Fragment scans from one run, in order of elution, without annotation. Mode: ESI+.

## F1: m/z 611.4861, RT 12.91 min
# mz|int
611.4836|100

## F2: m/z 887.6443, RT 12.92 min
# mz|int
87.1075|1
99.0035|1
110.9274|1
148.9436|1
214.2608|1
299.9240|1
300.3418|1
341.6884|1
404.3625|1
453.2542|1
506.0778|1
506.1469|1
615.0308|1
659.4300|1
687.4628|1
767.6526|1
829.2980|1
887.6388|100

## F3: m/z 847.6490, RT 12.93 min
# mz|int
847.6442|100
847.7868|3
847.8459|3

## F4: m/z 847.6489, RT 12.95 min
# mz|int
847.6446|100

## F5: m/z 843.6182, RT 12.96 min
# mz|int
66.0520|1
98.8786|1
114.1530|1
149.9928|1
184.2352|1
189.0684|1
331.0403|1
361.7611|1
450.3371|1
454.0664|1
461.1144|1
569.2516|1
577.7972|1
615.3937|1
643.4319|1
644.4316|1
825.4503|1
843.6119|100

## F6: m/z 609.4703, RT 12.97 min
# mz|int
92.1235|3
109.9861|3
119.9957|3
121.0420|3
123.9971|3
141.8308|3
153.8852|3
170.1432|3
223.8655|3
360.0445|3
444.0124|3
580.4379|4
605.5287|4
606.0162|3
609.4677|100

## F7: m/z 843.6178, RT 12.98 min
# mz|int
62.0723|1
71.0680|1
133.8358|1
172.1454|1
230.1677|1
233.7347|1
241.0660|1
246.0307|1
272.1251|1
296.1283|1
388.7381|1
398.9608|1
459.0117|1
615.3999|1
643.4267|2
651.2922|1
829.5020|1
843.6119|100

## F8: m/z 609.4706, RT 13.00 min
# mz|int
609.4677|100

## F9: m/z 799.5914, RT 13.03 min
# mz|int
571.3846|1
572.3803|1
599.4086|1
600.4122|1
799.5874|100

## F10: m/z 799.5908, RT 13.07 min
# mz|int
571.3782|2
572.3858|1
599.4097|2
600.4131|1
799.5868|100

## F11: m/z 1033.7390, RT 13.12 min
# mz|int
78.8902|1
81.0282|1
82.9912|1
261.8454|1
327.2266|1
358.9267|1
394.3830|1
398.4401|1
610.7895|1
796.9600|1
797.1069|2
934.8738|1
1033.7318|100

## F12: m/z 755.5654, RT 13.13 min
# mz|int
67.9690|3
91.0402|4
98.0885|4
140.0006|4
197.1889|3
200.9564|4
243.7646|4
444.7249|4
483.5310|4
506.9937|4
537.9296|4
594.0364|3
632.4112|5
755.5613|100

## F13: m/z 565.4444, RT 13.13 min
# mz|int
565.4417|100

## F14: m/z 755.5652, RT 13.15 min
# mz|int
527.3531|2
528.3605|1
555.3846|2
556.3854|1
755.5611|100

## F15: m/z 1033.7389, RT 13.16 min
# mz|int
78.9256|1
93.8851|1
124.0767|1
133.9528|1
149.9941|1
201.7754|1
219.8969|1
323.2585|2
337.3083|3
343.2898|1
422.1883|1
433.9601|1
492.9677|1
588.9409|1
833.5400|1
850.5119|1
999.7086|2
1033.7311|100

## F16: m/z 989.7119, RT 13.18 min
# mz|int
81.8784|2
99.0897|2
101.9746|2
130.8310|1
131.9526|1
161.0478|2
244.9068|2
579.0907|1
588.2471|2
672.7931|2
679.4127|2
802.3782|2
989.7064|100

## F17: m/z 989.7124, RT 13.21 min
# mz|int
87.9955|13
92.8997|12
176.8150|12
183.1990|14
214.9232|15
309.1725|12
344.7075|13
370.7169|12
409.9408|13
442.7883|12
491.5192|13
738.1506|12
762.8913|14
795.6769|13
878.4531|12
925.4178|12
940.4218|13
989.7037|100

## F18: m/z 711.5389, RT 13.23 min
# mz|int
511.3581|1
711.5355|100

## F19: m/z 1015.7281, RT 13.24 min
# mz|int
981.6949|1
982.7062|1
1015.7224|100

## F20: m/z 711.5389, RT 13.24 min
# mz|int
483.3252|1
511.3582|1
711.5352|100

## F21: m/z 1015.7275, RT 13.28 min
# mz|int
50.0080|1
64.8868|1
113.1072|1
143.8447|1
152.0235|1
186.1349|1
191.2346|1
196.0305|1
212.8032|1
227.2001|2
306.0687|1
321.0928|1
421.8726|1
424.4475|1
981.7153|5
1015.7220|100

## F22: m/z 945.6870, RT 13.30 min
# mz|int
62.8982|1
76.1010|1
117.8994|1
118.9680|1
189.2084|1
217.1226|1
244.8657|1
263.8755|1
292.0517|1
377.7369|1
408.6929|1
471.5512|1
618.6995|1
699.9965|1
715.5484|1
910.0757|1
929.3802|1
945.6802|100

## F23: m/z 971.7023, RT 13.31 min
# mz|int
454.7047|1
567.5225|1
937.6718|1
938.6672|1
971.6961|100

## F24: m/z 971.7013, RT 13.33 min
# mz|int
938.6797|1
971.6965|100

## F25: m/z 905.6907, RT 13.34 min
# mz|int
904.6652|10
905.6855|100
905.8369|4
905.9072|3

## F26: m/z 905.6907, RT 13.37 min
# mz|int
904.6665|8
905.6855|100
905.8396|4
905.9075|3

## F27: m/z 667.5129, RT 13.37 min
# mz|int
439.2997|1
467.3313|1
667.5093|100

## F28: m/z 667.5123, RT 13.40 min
# mz|int
439.3013|2
440.3038|1
467.3323|3
468.3345|1
667.5095|100

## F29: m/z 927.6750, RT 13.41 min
# mz|int
927.6705|100
927.8265|4
927.9016|4

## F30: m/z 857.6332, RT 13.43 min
# mz|int
857.6283|100
857.8342|3

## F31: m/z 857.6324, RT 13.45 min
# mz|int
857.6279|100
857.7695|3
857.8333|3

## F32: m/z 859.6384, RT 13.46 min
# mz|int
857.6285|100
859.6349|93

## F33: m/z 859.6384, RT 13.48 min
# mz|int
857.6277|50
859.6345|100

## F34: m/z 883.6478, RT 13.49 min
# mz|int
130.0260|1
142.1385|1
155.9419|1
191.1444|1
224.9859|1
291.2260|1
328.9423|1
363.0322|1
366.3559|1
410.8991|1
452.3198|1
527.3301|1
681.3531|1
744.3466|1
855.2981|1
883.6438|100

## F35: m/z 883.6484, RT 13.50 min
# mz|int
883.6438|100
883.7940|3
883.8570|3

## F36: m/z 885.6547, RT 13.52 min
# mz|int
883.6432|42
885.6492|100

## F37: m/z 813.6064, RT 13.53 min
# mz|int
813.6021|100
813.7302|4
813.7922|4

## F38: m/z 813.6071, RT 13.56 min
# mz|int
813.6021|100
813.7924|3

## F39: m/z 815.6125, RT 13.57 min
# mz|int
813.6028|100
813.7318|4
815.6093|98

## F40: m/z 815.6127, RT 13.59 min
# mz|int
813.6023|58
815.6091|100

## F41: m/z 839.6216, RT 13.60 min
# mz|int
839.6171|100
839.7537|3
839.8158|3

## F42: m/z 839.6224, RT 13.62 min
# mz|int
839.6178|100
839.8167|3

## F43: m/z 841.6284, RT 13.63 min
# mz|int
839.6172|55
841.6239|100

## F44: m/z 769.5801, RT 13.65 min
# mz|int
769.5769|100

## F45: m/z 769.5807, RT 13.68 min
# mz|int
769.5772|100
769.7012|3
769.7512|3

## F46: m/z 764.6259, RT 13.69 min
# mz|int
227.1996|91
283.2620|100

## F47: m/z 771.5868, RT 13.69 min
# mz|int
769.5768|71
771.5834|100

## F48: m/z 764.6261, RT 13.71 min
# mz|int
227.1997|87
283.2621|100

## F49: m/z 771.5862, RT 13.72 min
# mz|int
769.5767|38
771.5836|100

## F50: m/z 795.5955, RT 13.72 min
# mz|int
513.3370|1
795.5926|100

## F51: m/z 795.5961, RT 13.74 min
# mz|int
795.5927|100

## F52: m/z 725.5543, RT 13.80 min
# mz|int
725.5504|100

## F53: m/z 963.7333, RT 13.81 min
# mz|int
961.6753|2
963.7268|100

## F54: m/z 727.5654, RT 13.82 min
# mz|int
726.5540|100
726.6656|3
726.7141|3
727.5585|99
727.6689|3
727.7193|4

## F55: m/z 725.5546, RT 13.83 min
# mz|int
725.5507|100

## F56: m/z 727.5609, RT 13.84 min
# mz|int
726.5539|91
727.5576|100

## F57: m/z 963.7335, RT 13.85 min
# mz|int
961.6964|2
963.7269|100

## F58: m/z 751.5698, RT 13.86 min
# mz|int
751.5675|100

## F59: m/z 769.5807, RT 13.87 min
# mz|int
121.9897|1
125.8836|1
227.2019|1
241.9843|1
269.2962|1
376.3495|1
513.3383|2
541.3687|2
569.3983|2
709.4628|1
769.5758|100

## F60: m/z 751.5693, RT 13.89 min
# mz|int
751.5665|100
751.7347|3

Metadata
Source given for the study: environmental samples
Mass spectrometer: LTQ Orbitrap Elite
Study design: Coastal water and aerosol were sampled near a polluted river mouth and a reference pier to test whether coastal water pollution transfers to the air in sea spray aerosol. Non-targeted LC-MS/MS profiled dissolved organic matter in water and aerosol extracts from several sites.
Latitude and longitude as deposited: 32.58 N, 117.14 W
Setting: pier ocean water
Site: Imperial Beach
Method: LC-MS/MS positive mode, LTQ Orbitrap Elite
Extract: PPL solid-phase extraction
Material: seawater or river water
Data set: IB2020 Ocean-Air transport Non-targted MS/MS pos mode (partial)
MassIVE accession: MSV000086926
